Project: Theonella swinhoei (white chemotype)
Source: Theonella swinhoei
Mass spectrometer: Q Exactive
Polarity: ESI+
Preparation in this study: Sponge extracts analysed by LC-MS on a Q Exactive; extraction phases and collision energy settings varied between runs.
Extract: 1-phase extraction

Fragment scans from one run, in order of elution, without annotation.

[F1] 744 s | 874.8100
Peak m/z,RA
209.0965,100
181.1015,66
166.0780,49
165.0702,29
194.0730,22
210.0997,17
226.1229,17
191.0858,13
182.1048,11
219.0920,8
167.0817,8
340.1620,7
184.1124,6
212.0073,5
214.0051,5
179.0856,4
153.0701,4
195.0759,3
227.1259,3
129.0706,3
131.0495,3
141.0700,3
190.0976,3
198.1281,3
190.0777,2
192.0891,2

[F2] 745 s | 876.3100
Peak m/z,RA
209.0965,100
181.1015,69
166.0781,50
165.0703,29
194.0730,21
210.0999,18
226.1230,17
191.0858,14
182.1050,12
167.0815,8
219.0921,7
340.1625,7
214.0052,6
184.1125,6
212.0070,5
179.0856,4
153.0703,4
131.0498,3
195.0762,3
190.0978,3
190.0780,3
227.1263,3
141.0703,3
129.0705,2
198.1281,2
368.1570,2
192.0894,2
211.1028,2

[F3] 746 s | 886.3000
Peak m/z,RA
209.0965,100
181.1015,61
166.0780,38
165.0703,23
210.0999,23
226.1231,19
194.0731,18
182.1050,12
167.0818,11
191.0859,9
214.0051,9
184.1128,8
219.0917,7
129.0700,5
207.1134,4
212.0075,4
227.1264,4
179.0860,4
340.1631,4
195.0766,3

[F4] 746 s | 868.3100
Peak m/z,RA
209.0965,100
181.1015,73
166.0780,57
165.0703,36
194.0731,25
210.0999,22
182.1049,15
191.0859,14
120.0813,13
226.1229,13
167.0816,11
219.0923,8
340.1619,8
214.0055,7
184.1123,6
195.0763,6
179.0857,5
153.0700,4
190.0978,4
192.0889,3
227.1267,3
212.0079,3
131.0497,3
141.0704,3
190.0776,3
792.2233,2
368.1571,2
198.1284,2

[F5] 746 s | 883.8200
Peak m/z,RA
209.0965,100
181.1015,60
166.0780,42
165.0702,24
194.0730,19
226.1229,17
210.0999,16
191.0859,10
182.1049,10
219.0917,7
167.0816,6
184.1125,5
212.0075,5
340.1617,5
214.0051,4
179.0855,4
153.0701,4
227.1255,3
207.1125,3
198.1280,3
190.0773,3
129.0698,2
131.0493,2
195.0763,2
141.0700,2
190.0980,2

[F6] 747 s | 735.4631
Peak m/z,RA
513.3408,100
514.3437,29
735.4634,12
515.3449,6

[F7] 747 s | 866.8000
Peak m/z,RA
209.0965,100
181.1014,73
166.0780,49
165.0702,29
194.0730,23
210.0997,18
226.1228,15
182.1050,12
191.0858,12
120.0813,12
219.0922,8
167.0816,7
340.1622,7
184.1122,6
214.0050,6
179.0853,4
195.0762,4
190.0981,4
212.0067,4
153.0700,4
198.1280,3
189.0703,3
190.0778,2
368.1578,2
207.1134,2
192.0892,2
141.0701,2
131.0493,2

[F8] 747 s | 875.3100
Peak m/z,RA
209.0965,100
181.1015,69
166.0780,51
165.0703,29
194.0731,21
226.1229,18
210.0999,16
191.0858,13
182.1049,12
219.0922,8
167.0817,8
340.1623,6
184.1124,6
214.0054,5
212.0073,5
153.0701,5
179.0857,4
195.0761,3
131.0496,3
190.0965,3
198.1284,3
129.0705,3
227.1262,3
190.0776,3
192.0892,2
141.0701,2
207.1134,2
189.0702,2

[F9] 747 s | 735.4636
Peak m/z,RA
513.3403,100
514.3436,32
735.4662,18
515.3463,6
481.3138,4
495.3292,2

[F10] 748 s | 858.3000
Peak m/z,RA
209.0964,100
181.1014,67
166.0780,51
165.0703,28
194.0729,21
210.1002,19
120.0810,13
226.1232,11
191.0857,10
182.1046,10
219.0924,8
167.0818,4
179.0859,4
720.7720,3
520.6669,3
340.1622,3
428.0754,2
838.9905,2
543.1578,2
129.0703,2
190.0776,2

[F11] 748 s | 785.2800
Peak m/z,RA
209.0965,100
181.1012,61
166.0780,41
194.0728,23
165.0701,18
120.0811,18
210.1001,15
191.0861,14
226.1230,14
182.1052,11
219.0928,7
212.0074,5
717.0238,5
167.0828,5
110.0714,4
184.1132,4
195.0768,3
719.6229,3
585.1050,3
531.3497,3
340.1625,3
198.1286,3
366.1108,3
336.2633,3
115.0869,3
241.0802,3
214.0064,2
225.1409,2

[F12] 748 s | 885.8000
Peak m/z,RA
209.0965,100
181.1014,63
166.0780,44
165.0702,27
194.0732,20
226.1228,20
210.1000,19
182.1051,14
191.0859,14
184.1126,8
167.0820,8
219.0924,8
214.0052,8
227.1258,6
129.0699,5
340.1615,4
153.0698,4
212.0073,4
195.0764,4
179.0856,3
207.1135,3
141.0697,3
190.0979,3
131.0495,2
198.1281,2

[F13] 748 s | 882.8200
Peak m/z,RA
209.0965,100
181.1015,62
166.0781,41
165.0702,25
194.0732,19
226.1230,17
210.0998,14
191.0859,11
182.1050,10
219.0925,8
167.0820,6
184.1123,6
340.1618,5
212.0075,5
214.0049,4
179.0863,4
153.0703,4
195.0764,3
129.0699,2
141.0697,2
198.1287,2
190.0984,2
227.1263,2
131.0494,2
190.0785,2

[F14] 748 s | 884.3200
Peak m/z,RA
209.0965,100
181.1015,62
166.0781,44
165.0702,25
194.0730,20
226.1228,17
210.0998,16
191.0858,10
182.1051,10
219.0920,8
167.0820,7
184.1124,7
214.0048,6
340.1621,6
212.0073,6
198.1288,4
153.0703,4
179.0857,4
129.0699,4
195.0764,3
141.0698,3
190.0973,3
227.1266,3
131.0495,3
207.1134,2
208.1130,2

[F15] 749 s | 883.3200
Peak m/z,RA
209.0965,100
181.1015,69
166.0780,47
165.0702,26
194.0729,22
210.0997,18
226.1230,18
191.0857,13
182.1049,10
219.0919,9
167.0823,6
184.1125,6
212.0072,5
214.0049,5
340.1619,4
179.0857,4
195.0763,3
153.0700,3
129.0701,3
131.0493,3
227.1263,3
207.1136,3
192.0898,3
792.2288,2
190.0775,2
189.0700,2

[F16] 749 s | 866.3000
Peak m/z,RA
209.0964,100
181.1015,70
166.0780,49
165.0702,33
194.0729,22
210.0998,17
226.1230,14
191.0858,11
182.1050,11
120.0812,11
219.0918,9
167.0816,8
184.1122,6
340.1615,6
179.0853,5
214.0052,5
212.0070,4
190.0978,4
195.0760,4
153.0700,4
131.0493,3
192.0894,3
198.1275,3
141.0701,2
227.1265,2
190.0779,2
129.0700,2

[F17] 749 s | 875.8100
Peak m/z,RA
209.0964,100
181.1014,72
166.0780,52
165.0702,32
194.0730,20
210.0997,18
226.1229,17
191.0857,14
182.1048,12
167.0817,8
219.0917,8
340.1619,7
184.1123,6
212.0071,6
214.0053,6
179.0856,5
153.0701,4
195.0759,3
141.0702,3
198.1284,3
227.1263,3
129.0698,3
192.0895,2
190.0774,2
190.0979,2
131.0491,2
211.1029,2

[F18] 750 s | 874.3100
Peak m/z,RA
209.0965,100
181.1015,69
166.0780,47
165.0702,28
194.0730,21
226.1229,18
210.0999,15
191.0858,12
182.1049,10
219.0919,8
340.1625,7
167.0816,7
184.1123,6
212.0072,6
179.0856,5
214.0053,5
153.0702,4
198.1275,3
195.0765,3
131.0497,3
141.0700,3
129.0705,3
227.1265,3
190.0977,2
190.0778,2
207.1133,2

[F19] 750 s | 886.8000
Peak m/z,RA
209.0964,100
181.1015,47
166.0780,34
210.0997,24
226.1224,22
165.0706,19
182.1053,15
194.0727,14
191.0861,13
184.1124,12
167.0816,10
214.0055,9
129.0700,4
227.1263,4
219.0918,3
195.0764,3
212.0078,3
704.2002,3
131.0491,3
848.5359,3
208.1136,3
198.1279,2
620.4312,2
207.1133,2
766.5369,2

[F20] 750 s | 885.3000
Peak m/z,RA
209.0964,100
181.1013,65
166.0779,43
165.0702,27
226.1228,23
194.0729,19
210.0997,17
182.1048,13
191.0854,12
167.0817,9
184.1129,8
214.0044,8
219.0916,8
340.1615,5
129.0698,4
212.0076,4
179.0854,4
207.1130,4
153.0703,4
131.0493,3
198.1283,3
190.0977,2
195.0760,2

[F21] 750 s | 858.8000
Peak m/z,RA
209.0965,100
181.1016,62
166.0781,44
165.0702,23
194.0732,19
210.1001,16
120.0809,14
191.0858,12
226.1222,8
167.0821,7
182.1040,4
219.0924,4
179.0859,4
195.0771,3
153.0697,3
212.0079,3
211.1021,3
207.1134,3
212.1052,3
190.0953,2
190.0758,2

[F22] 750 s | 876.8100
Peak m/z,RA
209.0965,100
181.1014,74
166.0780,54
165.0701,33
194.0729,23
210.0998,22
226.1230,17
182.1049,13
191.0859,12
167.0813,10
219.0924,8
214.0050,8
340.1615,7
212.0070,6
184.1122,6
179.0851,5
227.1267,4
153.0698,4
190.0976,4
195.0763,4
131.0492,3
129.0701,3
198.1284,3
189.0703,3
220.0944,2

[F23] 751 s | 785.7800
Peak m/z,RA
209.0965,100
181.1016,60
166.0781,43
194.0728,26
165.0702,22
120.0810,15
226.1230,14
210.0996,8
182.1046,8
191.0852,7
212.0068,5
184.1123,4
696.4804,4
219.0920,4
555.9951,4
294.3669,3
344.1514,3
349.2971,3
214.0033,3
129.0280,2

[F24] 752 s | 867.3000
Peak m/z,RA
209.0965,100
181.1015,72
166.0780,52
165.0702,36
194.0731,23
210.0997,18
191.0859,15
226.1229,13
120.0813,13
182.1051,13
167.0816,10
219.0921,8
184.1125,7
340.1619,6
214.0050,6
179.0859,6
195.0760,5
212.0073,4
153.0703,4
141.0704,4
190.0979,3
131.0494,3
189.0706,3
129.0701,3
190.0779,3
227.1264,2
192.0894,2
198.1282,2

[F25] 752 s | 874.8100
Peak m/z,RA
209.0964,100
181.1014,69
166.0779,50
165.0701,29
194.0729,23
226.1227,18
210.0997,18
191.0856,13
182.1050,11
167.0814,9
219.0920,9
340.1615,7
214.0055,5
179.0856,5
184.1126,5
153.0702,5
212.0075,5
129.0703,3
227.1262,3
131.0493,3
190.0978,3
141.0699,3
195.0770,3
190.0779,3
198.1279,2

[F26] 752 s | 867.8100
Peak m/z,RA
209.0965,100
181.1015,70
166.0781,55
165.0703,33
194.0731,23
210.0998,18
226.1227,13
191.0860,12
120.0813,12
182.1051,10
219.0922,9
167.0816,8
184.1126,6
340.1635,6
214.0046,5
179.0853,5
153.0705,5
212.0078,5
190.0980,4
195.0764,4
141.0701,3
190.0776,3
198.1280,3
129.0700,2
189.0705,2
227.1263,2
211.1033,2
581.1528,2

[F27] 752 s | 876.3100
Peak m/z,RA
209.0965,100
181.1014,70
166.0781,48
165.0702,32
194.0730,22
226.1231,17
210.0997,16
191.0858,13
182.1050,12
167.0815,9
219.0921,8
340.1623,6
184.1124,6
214.0049,5
179.0857,5
212.0078,4
131.0493,4
153.0698,4
195.0764,4
227.1263,3
190.0979,3
129.0700,3
190.0776,3
141.0701,3
192.0888,3
189.0701,3
198.1279,2

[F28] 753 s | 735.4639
Peak m/z,RA
513.3403,100
514.3447,31
735.4675,20
515.3478,6
107.0861,4
353.2315,3
95.0863,2
481.3156,2

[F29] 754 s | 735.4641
Peak m/z,RA
513.3404,100
514.3439,33
735.4650,17
515.3499,8
481.3148,3
107.0860,3
81.0707,3
123.0810,3
295.1890,3
93.0704,2

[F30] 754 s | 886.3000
Peak m/z,RA
209.0964,100
181.1015,60
166.0780,40
226.1228,24
210.1002,21
165.0703,21
194.0726,14
182.1050,10
191.0851,9
214.0054,9
184.1125,8
340.1625,5
227.1264,4
167.0821,4
219.0923,4
129.0700,3
212.0078,3
207.1136,2
131.0495,2
179.0857,2
454.2463,2
198.1279,2
445.7795,2
192.0902,2

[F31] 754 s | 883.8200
Peak m/z,RA
209.0964,100
181.1014,68
166.0780,41
165.0701,24
194.0730,18
226.1229,18
210.0997,17
191.0857,11
182.1045,10
167.0809,9
219.0930,8
153.0698,6
184.1125,5
340.1626,5
214.0049,5
212.0069,4
227.1266,3
179.0855,2

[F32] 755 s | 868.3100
Peak m/z,RA
209.0964,100
181.1014,77
166.0780,55
165.0702,36
194.0731,24
210.0999,22
226.1228,15
182.1052,14
191.0858,14
120.0811,13
219.0920,10
167.0814,10
340.1612,8
184.1122,7
214.0056,7
179.0860,5
195.0766,5
190.0982,5
153.0702,4
735.4619,2
141.0700,2
129.0701,2
227.1262,2
190.0791,2

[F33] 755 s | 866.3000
Peak m/z,RA
209.0965,100
181.1014,72
166.0780,52
165.0703,32
194.0730,22
210.0999,17
226.1228,15
191.0857,13
182.1049,12
120.0813,11
219.0922,10
340.1604,7
167.0817,6
212.0069,6
184.1121,6
179.0860,5
214.0052,5
153.0704,4
141.0703,4
190.0778,4
190.0978,4
227.1260,3
198.1286,2
368.1571,2
207.1130,2

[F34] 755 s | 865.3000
Peak m/z,RA
209.0965,100
181.1014,72
166.0780,50
165.0702,27
194.0730,24
210.0998,16
226.1229,14
191.0857,12
120.0812,12
182.1049,10
219.0918,8
167.0820,7
340.1612,7
179.0853,6
184.1123,5
212.0070,5
214.0053,5
153.0703,4
195.0768,3
190.0780,3
190.0981,3
189.0703,2
129.0701,2
192.0896,2
141.0700,2
792.2300,2
198.1280,2
131.0491,2

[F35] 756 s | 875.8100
Peak m/z,RA
209.0965,100
181.1015,70
166.0780,46
165.0702,32
194.0729,24
226.1232,18
210.0997,16
191.0857,14
182.1051,9
167.0813,8
219.0917,7
340.1625,7
212.0073,5
184.1127,5
214.0052,5
179.0856,4
195.0768,3
129.0697,3
141.0699,3
190.0771,3
189.0706,3

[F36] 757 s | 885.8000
Peak m/z,RA
209.0964,100
181.1012,72
166.0779,41
165.0701,27
210.1002,27
226.1225,22
194.0728,18
182.1050,16
191.0853,12
214.0049,9
219.0924,9
184.1135,8
167.0814,4
212.0070,4
340.1632,4
198.1275,3
129.0704,3
195.0770,3
752.8796,3
227.1266,3
211.1022,3
423.8156,2
248.2535,2

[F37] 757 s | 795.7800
Peak m/z,RA
209.0964,100
181.1015,70
166.0781,37
120.0813,32
210.0997,20
194.0731,18
165.0701,17
226.1228,13
191.0854,12
182.1051,11
219.0918,6
184.1123,6
195.0773,4
167.0825,4
427.1259,3
179.0860,3
413.6995,3
382.3943,3
245.0873,3
144.0651,2
115.0870,2
115.0544,2
161.0939,2
303.2317,2
199.8893,2

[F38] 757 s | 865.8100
Peak m/z,RA
209.0965,100
181.1014,68
166.0780,49
165.0702,29
194.0731,23
210.0998,17
226.1228,14
191.0857,13
120.0813,11
182.1049,10
219.0921,8
167.0820,7
340.1630,7
212.0076,6
214.0052,5
179.0850,5
184.1128,5
153.0703,5
195.0770,4
190.0776,3
190.0977,3
129.0696,3
131.0492,2

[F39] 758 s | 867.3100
Peak m/z,RA
209.0966,100
181.1015,73
166.0781,55
165.0702,34
194.0731,22
210.0999,17
226.1230,15
191.0857,14
120.0814,13
182.1052,13
167.0818,9
219.0919,9
184.1123,6
214.0048,6
179.0857,6
340.1623,5
190.0778,4
195.0766,4
153.0703,4
212.0075,3
190.0974,3
227.1268,3

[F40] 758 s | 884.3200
Peak m/z,RA
209.0965,100
181.1013,64
166.0780,49
165.0702,24
226.1231,22
210.0999,17
194.0731,14
191.0859,14
182.1048,10
219.0914,9
184.1124,8
167.0824,7
212.0069,7
227.1260,4
153.0703,4
214.0049,3
198.1283,3
189.0698,3
208.1134,2
340.1618,2
207.1134,2
141.0703,2

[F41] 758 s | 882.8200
Peak m/z,RA
209.0965,100
181.1015,54
166.0780,44
165.0701,19
226.1230,17
194.0732,16
210.0995,14
191.0858,9
182.1049,7
219.0920,7
167.0819,7
340.1626,6
214.0051,4
184.1129,3
212.0079,2
179.0848,2
153.0698,2
227.1259,2

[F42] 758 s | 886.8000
Peak m/z,RA
209.0964,100
181.1013,61
166.0773,26
194.0729,22
210.1003,21
226.1226,21
165.0698,16
214.0047,9
167.0819,6
677.3719,6
207.1126,6
689.0375,5
727.0756,5
184.1131,5
219.0937,5
340.6641,5
304.6977,5
182.1040,5
387.8212,5
194.0106,4
191.0864,4
129.0696,4
146.0083,3
183.1068,3

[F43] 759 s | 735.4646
Peak m/z,RA
513.3410,100
514.3445,25
735.4667,13
81.0706,3
515.3441,3
107.0861,3
81.0342,2
95.0864,2
93.0704,2
123.0811,2

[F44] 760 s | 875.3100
Peak m/z,RA
209.0964,100
181.1014,70
166.0780,55
165.0701,28
226.1230,18
210.0995,16
194.0730,16
191.0857,13
182.1049,11
219.0912,8
167.0820,8
340.1611,6
212.0073,6
214.0049,6
184.1123,5
179.0847,5
153.0696,3
141.0699,2
129.0698,2
198.1275,2

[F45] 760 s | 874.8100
Peak m/z,RA
209.0965,100
181.1015,68
166.0780,51
165.0701,32
194.0730,23
226.1230,18
210.0999,14
191.0857,13
182.1056,10
219.0919,8
340.1632,7
167.0822,7
212.0075,7
214.0046,6
184.1124,6
179.0858,5
198.1284,2
153.0700,2
131.0496,2

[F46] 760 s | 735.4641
Peak m/z,RA
513.3400,100
514.3445,37
735.4648,17
107.0860,5
513.2646,5
93.0705,5
515.3420,4
105.0705,4
95.0864,4
81.0704,3
499.9647,3
95.0500,3
123.0810,3
481.3151,3
97.0655,3
54.9412,2

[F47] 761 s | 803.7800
Peak m/z,RA
209.0965,100
181.1015,62
166.0782,37
120.0812,29
165.0697,22
210.0991,19
226.1222,17
194.0730,14
191.0857,12
182.1051,11
184.1125,5
214.0061,5
167.0820,4
219.0919,4
179.0860,4
212.0067,3
115.0867,3
351.7257,3
196.0602,3
121.0845,3
309.1509,2
144.0650,2
202.0835,2

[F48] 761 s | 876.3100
Peak m/z,RA
209.0963,100
181.1013,67
166.0780,49
165.0701,26
194.0730,20
210.0996,19
226.1227,17
191.0852,14
182.1051,12
167.0821,8
219.0924,8
340.1630,7
214.0059,6
184.1130,6
792.2301,3
190.0782,3
179.0861,2
153.0703,2
190.0974,2
195.0769,2
131.0493,2

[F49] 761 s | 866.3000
Peak m/z,RA
209.0964,100
181.1014,69
166.0780,54
165.0702,34
194.0732,22
210.0997,18
226.1230,15
191.0854,15
120.0812,13
182.1052,12
167.0809,8
219.0924,8
184.1119,7
340.1626,6
179.0863,5
212.0078,5
214.0059,5
153.0704,5
141.0703,4
190.0978,2
368.1560,2

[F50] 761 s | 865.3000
Peak m/z,RA
209.0963,100
181.1014,75
166.0780,52
165.0702,28
194.0731,22
210.0998,18
191.0854,15
120.0813,12
226.1229,11
219.0920,10
182.1044,10
167.0812,9
184.1124,7
340.1621,6
212.0069,5
214.0052,5
179.0857,5
195.0765,4
153.0706,3
190.0974,2

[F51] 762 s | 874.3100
Peak m/z,RA
209.0963,100
181.1013,66
166.0779,44
165.0701,28
194.0728,20
226.1227,18
210.0993,15
191.0855,11
340.1626,9
219.0917,9
182.1054,8
212.0076,7
167.0824,6
184.1129,6
214.0051,3
179.0862,3
153.0701,3
195.0769,2
131.0497,2
208.1124,2
